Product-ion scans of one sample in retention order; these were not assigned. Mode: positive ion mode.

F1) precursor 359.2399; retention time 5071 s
107.069:11 123.094:14 137.071:16 195.159:11 211.131:17 217.108:16 245.137:10 255.208:10 269.177:9 271.189:28 275.233:10 283.157:9 285.188:24 293.239:11 299.187:25 301.317:13 313.299:32 314.262:21 317.177:32 323.326:19 341.239:100 342.245:72

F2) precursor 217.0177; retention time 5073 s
104.118:4 109.150:15 115.139:10 123.136:5 133.124:9 143.129:9 147.061:14 155.002:51 156.152:8 157.020:95 157.968:31 161.030:14 171.176:7 173.071:72 174.076:12 175.085:25 175.939:34 183.185:9 185.088:16 189.069:5 199.025:100 200.050:24

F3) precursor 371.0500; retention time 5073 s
116.968:14 195.036:100 268.949:9 310.997:10 329.007:12 353.044:4 371.054:6

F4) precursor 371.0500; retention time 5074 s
129.020:15 146.999:13 195.035:12 241.172:15 259.165:53 268.307:5 294.991:7 310.937:11 329.047:66 352.287:6 353.211:28 355.054:100

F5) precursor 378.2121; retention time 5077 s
99.065:13 100.130:8 109.134:8 111.111:7 115.085:13 123.109:8 141.140:8 157.040:8 265.268:7 290.217:7 300.204:7 316.306:8 318.207:39 319.102:17 320.204:15 321.092:8 342.292:10 343.206:19 359.415:30 360.312:100 361.207:52 362.036:8

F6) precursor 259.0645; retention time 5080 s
123.087:6 146.977:5 151.048:14 156.984:14 158.168:6 171.084:6 181.218:5 185.059:7 195.110:13 198.134:5 199.129:33 201.137:8 203.066:7 215.211:7 216.117:12 217.012:61 223.098:5 223.989:5 230.200:5 231.135:5 241.165:100 242.095:35

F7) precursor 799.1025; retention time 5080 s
93.873:6 100.111:12 105.943:5 122.039:6 137.847:5 146.982:19 181.084:7 184.073:100 185.077:8 213.966:5 308.866:6 314.924:13 343.791:7 345.081:6 367.681:5 374.334:5 429.063:52 509.562:6 593.581:9 757.145:6

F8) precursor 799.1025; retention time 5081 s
184.060:22 429.072:21 524.568:15 525.512:10 553.575:9 605.028:13 617.045:13 627.592:9 657.651:15 669.555:18 711.772:20 725.483:9 737.761:10 738.695:17 739.699:79 740.685:43 741.560:11 755.693:18 765.538:10 780.725:57 781.694:100 782.748:10

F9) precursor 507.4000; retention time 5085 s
335.209:5 345.292:4 377.375:6 393.349:4 419.394:8 425.345:4 433.346:11 445.463:9 447.292:29 448.294:8 449.238:10 450.024:30 461.422:16 462.400:67 463.389:7 471.434:9 488.552:4 489.420:100 490.353:17

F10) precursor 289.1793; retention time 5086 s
106.033:37 107.114:13 125.046:7 149.102:5 163.102:9 185.039:7 189.045:9 191.204:6 201.226:6 217.151:8 227.157:8 228.180:11 229.082:46 230.058:12 231.179:11 243.243:11 246.219:5 247.078:12 261.215:6 271.147:100 272.133:26 280.226:5

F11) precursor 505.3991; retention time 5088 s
211.020:6 255.205:7 283.192:10 351.219:11 371.192:7 387.314:9 389.290:6 391.332:12 417.379:14 429.387:18 431.263:12 443.471:8 445.344:22 447.034:32 448.067:7 449.448:8 460.311:10 469.526:16 487.513:100 488.380:18 496.919:19 497.943:6

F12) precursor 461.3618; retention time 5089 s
100.112:8 149.023:100 255.120:13 329.159:7 387.170:8 461.360:13

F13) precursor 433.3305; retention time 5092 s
98.984:100 149.023:41 208.953:13 210.950:16

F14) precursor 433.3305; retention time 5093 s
85.121:39 99.105:15 127.059:67 141.050:74 148.985:21 208.959:7 210.992:8 275.127:97 289.160:100 293.159:31 307.156:30 318.957:8 320.933:65 321.905:5 322.901:46 345.227:7 373.310:9 375.381:5 415.350:27 416.300:8

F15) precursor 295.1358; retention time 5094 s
123.053:7 137.061:7 149.155:5 159.094:4 181.155:4 221.134:5 235.091:13 237.064:100 249.134:5 253.123:9 259.216:7 267.188:6 277.133:76 278.019:8

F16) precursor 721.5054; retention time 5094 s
126.001:6 133.828:5 171.941:5 184.073:100 185.077:15 287.977:5 298.353:5 326.697:5 376.671:8 424.687:6 615.444:6 635.392:6 654.007:6

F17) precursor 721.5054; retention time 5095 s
184.048:24 253.130:12 403.264:10 457.411:10 477.549:13 517.301:15 527.246:13 531.405:12 533.709:10 547.539:11 559.411:10 575.352:9 591.438:13 623.565:13 645.611:13 647.230:13 661.484:78 663.430:17 685.728:14 686.568:13 703.444:100 704.674:23

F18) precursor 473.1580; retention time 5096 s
103.075:15 116.968:40 123.042:7 181.084:5 195.036:100 209.078:6 237.083:12 255.120:6 267.120:9 296.940:5 305.093:5 325.160:6 341.158:6 361.156:16 417.217:8

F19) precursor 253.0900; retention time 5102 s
100.112:6 108.927:45 116.968:6 126.937:12 132.963:16 150.973:4 168.984:100 195.035:8 211.031:22 235.167:4

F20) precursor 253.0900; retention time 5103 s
123.080:4 168.994:9 179.016:5 193.005:18 195.004:23 197.052:5 207.212:5 210.974:100 217.122:15 235.159:58

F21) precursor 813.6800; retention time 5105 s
184.016:100 184.823:5 628.727:17 753.676:8 754.811:8 794.890:5 795.773:40 796.763:6

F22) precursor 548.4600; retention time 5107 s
305.189:14 306.167:14 341.320:10 416.473:9 418.308:14 432.217:7 447.205:8 448.423:16 449.368:38 461.390:10 474.424:9 475.350:13 488.433:29 489.348:20 490.318:18 491.171:9 493.276:8 502.563:8 512.451:7 513.494:10 530.555:100 531.401:47

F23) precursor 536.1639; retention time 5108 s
100.112:5 147.065:5 149.045:59 167.055:10 221.084:11 223.063:10 239.095:5 281.051:78 299.062:100 326.965:7 341.018:10 344.976:22 359.028:15 415.036:46 417.856:6 476.868:6

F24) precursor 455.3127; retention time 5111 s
193.045:9 209.106:14 237.015:9 267.153:14 295.193:15 297.161:12 307.242:10 315.171:16 323.189:23 325.148:17 329.218:20 367.213:14 381.176:16 395.154:34 397.295:15 399.029:9 411.260:8 413.326:13 419.342:12 420.413:11 437.318:100 438.350:32

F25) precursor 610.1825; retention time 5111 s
100.112:5 149.045:15 221.084:27 239.095:13 266.999:5 281.051:16 283.263:11 285.009:29 299.062:19 344.976:5 355.070:100 400.985:10 415.037:10 418.995:6

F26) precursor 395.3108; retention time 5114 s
109.066:14 123.095:11 137.155:4 151.156:13 153.118:5 165.131:8 193.148:7 233.227:5 235.202:5 263.256:5 267.128:5 295.335:4 307.307:9 319.137:5 321.238:7 335.213:32 337.296:8 349.383:4 353.243:5 359.394:17 377.325:100 378.319:14

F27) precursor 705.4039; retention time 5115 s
258.987:58 469.335:100 575.283:5 579.385:10 617.484:5 645.518:10 647.504:5 687.513:27 688.467:5

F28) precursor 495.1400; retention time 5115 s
259.065:100 383.140:8 439.203:23

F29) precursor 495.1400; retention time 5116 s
259.036:100 435.288:4 439.222:28 477.457:9

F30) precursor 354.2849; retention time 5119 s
103.077:100 175.088:71 336.386:7 337.235:30

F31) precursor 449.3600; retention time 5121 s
86.075:10 99.088:24 100.104:13 141.028:76 142.041:63 143.096:23 289.122:42 290.126:91 291.114:100 307.190:9 308.272:31 309.221:32 347.366:7 349.262:6 361.387:13 389.335:30 391.262:12 413.456:7 431.370:75 432.250:16 433.131:12 449.364:58

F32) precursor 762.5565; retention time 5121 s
100.112:100 184.073:83 495.265:7 551.328:14 607.391:10

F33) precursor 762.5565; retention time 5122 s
184.013:15 607.439:8 663.426:100 744.815:5

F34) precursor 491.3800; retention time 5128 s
265.168:5 309.239:7 391.427:6 392.374:7 403.250:17 407.355:5 415.382:5 417.290:12 431.355:30 432.384:7 433.302:12 435.304:13 445.446:5 446.404:5 447.385:6 449.669:12 455.213:15 456.219:5 472.763:8 473.408:100 474.433:16 483.061:10

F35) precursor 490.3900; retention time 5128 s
100.112:100 116.968:6 123.080:6 130.959:4 163.113:4 230.800:4 267.937:4 283.121:4 284.225:5 472.310:4 475.476:4

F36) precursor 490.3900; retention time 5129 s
341.271:8 360.418:11 373.333:8 391.266:84 402.368:10 405.124:10 427.276:12 430.388:35 431.346:12 432.404:22 433.430:9 435.251:8 445.411:18 446.480:15 448.328:8 449.827:18 455.297:21 462.479:8 471.768:17 472.416:100 473.331:74 482.074:13

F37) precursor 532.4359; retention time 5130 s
338.119:4 371.297:5 387.331:5 402.275:4 415.306:5 432.517:4 433.385:37 445.417:4 447.267:8 455.271:4 456.406:6 470.371:4 471.821:4 472.552:13 473.497:6 474.438:9 475.410:7 496.487:4 497.467:7 513.843:4 514.555:51 515.419:100

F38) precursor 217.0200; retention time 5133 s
59.080:5 109.085:6 111.115:4 129.086:9 134.979:7 140.148:5 143.067:7 147.109:21 155.055:46 156.051:5 157.058:100 157.998:27 158.973:11 161.143:8 173.102:64 175.079:40 175.964:73 185.134:16 199.152:98 200.104:13

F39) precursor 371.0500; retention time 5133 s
116.968:15 195.036:100 268.950:9 310.997:11 329.007:11 353.044:4 371.055:6

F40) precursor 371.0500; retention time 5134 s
128.994:10 147.016:9 194.958:11 241.117:12 259.158:39 268.335:5 311.241:6 328.989:49 352.334:6 353.214:20 355.065:100

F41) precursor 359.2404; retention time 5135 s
100.138:3 123.042:5 137.057:6 197.169:3 211.116:5 236.971:6 245.251:3 253.044:3 255.154:4 271.136:8 285.171:6 296.345:3 299.218:6 301.162:4 311.172:4 314.214:6 315.303:5 316.835:8 323.279:3 341.289:36 342.217:18 359.239:100

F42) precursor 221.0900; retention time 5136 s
104.968:3 116.968:2 118.984:33 132.999:2 160.927:2 161.030:27 179.041:8 221.088:100

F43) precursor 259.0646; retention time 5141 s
139.050:4 146.982:4 152.833:5 156.937:35 163.065:7 175.071:6 185.081:10 189.108:5 199.070:55 201.169:19 203.128:11 210.124:5 213.097:12 215.135:12 216.172:13 217.011:54 223.115:9 224.059:5 227.165:14 231.043:7 241.182:100 242.145:42

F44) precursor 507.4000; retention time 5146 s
345.284:4 389.389:5 393.330:4 403.401:5 419.381:10 433.364:5 445.514:4 447.326:29 448.481:10 449.725:44 461.401:11 462.360:58 471.452:11 473.389:4 489.383:100 490.417:17 498.979:6

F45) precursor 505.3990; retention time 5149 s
281.975:9 303.229:8 311.294:6 337.189:9 391.378:12 417.411:11 424.349:7 428.229:5 429.319:5 431.271:10 445.300:35 446.216:8 447.208:23 448.135:11 449.376:7 459.402:6 460.443:6 469.521:14 482.766:10 487.381:100 488.327:31 496.935:13

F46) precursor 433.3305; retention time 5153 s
98.984:100 149.023:38 208.953:11 210.950:14

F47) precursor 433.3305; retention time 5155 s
85.095:28 127.062:52 141.035:59 148.928:17 208.977:4 210.939:7 275.051:100 287.695:4 289.076:94 293.118:25 307.146:22 318.895:8 320.876:57 321.819:5 322.849:41 345.141:4 373.223:4 415.302:20 416.232:7

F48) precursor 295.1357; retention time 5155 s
123.015:11 137.087:5 149.169:6 157.096:4 179.029:7 195.035:4 207.154:4 211.165:4 221.093:8 235.015:17 237.033:100 249.153:8 253.161:5 259.222:13 267.188:4 277.187:80 278.133:9

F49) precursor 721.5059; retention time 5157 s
183.927:16 439.529:19 443.313:18 461.502:11 485.248:13 493.388:9 533.343:13 559.346:16 575.454:16 591.381:22 597.497:12 631.625:10 633.494:16 647.387:16 659.817:10 661.479:100 663.107:21 685.397:14 686.682:15 702.961:17 703.595:93 704.541:31

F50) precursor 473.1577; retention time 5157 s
100.112:4 103.075:15 116.968:16 123.041:5 137.058:5 181.084:4 195.036:100 197.078:5 209.079:5 237.083:33 255.119:8 267.118:8 296.941:8 325.164:5 341.155:5 361.158:10 399.195:5 417.219:18

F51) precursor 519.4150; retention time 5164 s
195.106:8 255.156:13 281.104:5 313.266:8 371.265:6 387.364:11 389.337:7 403.341:10 417.350:5 420.281:7 431.352:14 443.389:7 445.303:19 457.511:7 459.362:26 461.314:22 473.317:7 475.426:10 500.672:10 501.484:100 502.369:18 510.587:6

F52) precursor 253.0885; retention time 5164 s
100.112:6 108.927:73 109.101:4 116.968:8 126.937:13 132.963:23 149.133:4 150.973:5 168.984:100 179.068:4 195.036:7 195.101:5 211.031:20 217.158:4

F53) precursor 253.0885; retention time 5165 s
123.157:4 151.185:4 168.973:8 179.080:5 193.042:15 195.098:18 197.131:5 207.260:7 211.003:100 217.183:12 235.181:60 236.173:6

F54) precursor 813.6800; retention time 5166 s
184.000:100 184.859:6 628.661:12 630.954:4 673.594:6 753.912:9 754.842:7 755.836:5 756.747:4 795.139:8 795.771:44 796.725:5

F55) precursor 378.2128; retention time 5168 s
97.059:14 99.138:10 111.008:8 113.027:9 115.066:10 123.086:10 137.010:9 248.163:10 278.186:7 289.235:9 291.179:8 304.254:9 318.163:29 319.196:23 320.273:12 321.219:10 333.172:8 342.300:9 343.267:21 359.410:14 360.251:100 361.215:51

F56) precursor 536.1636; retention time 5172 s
100.112:5 147.065:5 149.045:60 167.055:11 221.084:12 223.063:12 239.094:5 281.051:84 299.061:100 326.966:7 341.018:12 344.976:23 359.028:16 415.036:49 417.857:6 476.869:4

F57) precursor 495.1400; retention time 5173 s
259.065:100 383.140:7 439.202:21

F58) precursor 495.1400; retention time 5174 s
259.009:100 435.290:5 439.223:24 477.378:8

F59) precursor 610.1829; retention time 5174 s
100.112:4 149.045:19 221.084:32 239.094:14 266.999:6 281.051:16 283.263:12 285.009:37 299.061:21 344.976:5 355.069:100 400.984:12 415.037:9 418.995:7

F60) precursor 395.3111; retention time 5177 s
95.070:4 109.112:11 125.074:6 137.144:9 151.150:13 165.205:7 179.099:5 193.134:9 235.225:5 249.190:5 263.258:5 281.236:5 289.215:4 293.340:6 307.161:10 335.254:28 336.243:5 337.232:10 349.420:9 359.339:26 377.315:100 378.313:14

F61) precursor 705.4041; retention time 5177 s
123.041:7 181.083:7 184.073:44 195.096:5 255.119:5 259.064:100 297.161:6 453.221:10 469.326:19 579.357:15 694.035:4 705.397:15

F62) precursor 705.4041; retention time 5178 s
259.022:56 469.353:100 579.452:10 645.539:13 647.688:5 686.794:8 687.723:17 688.608:6

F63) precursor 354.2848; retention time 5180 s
103.062:100 175.059:71 336.402:7 337.244:29

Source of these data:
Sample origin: Mus musculus
Instrument: LTQ Orbitrap Velos
Method: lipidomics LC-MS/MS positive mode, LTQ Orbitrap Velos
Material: lung
Treatment: mock infection (PBS)
Time: 1 days
Project: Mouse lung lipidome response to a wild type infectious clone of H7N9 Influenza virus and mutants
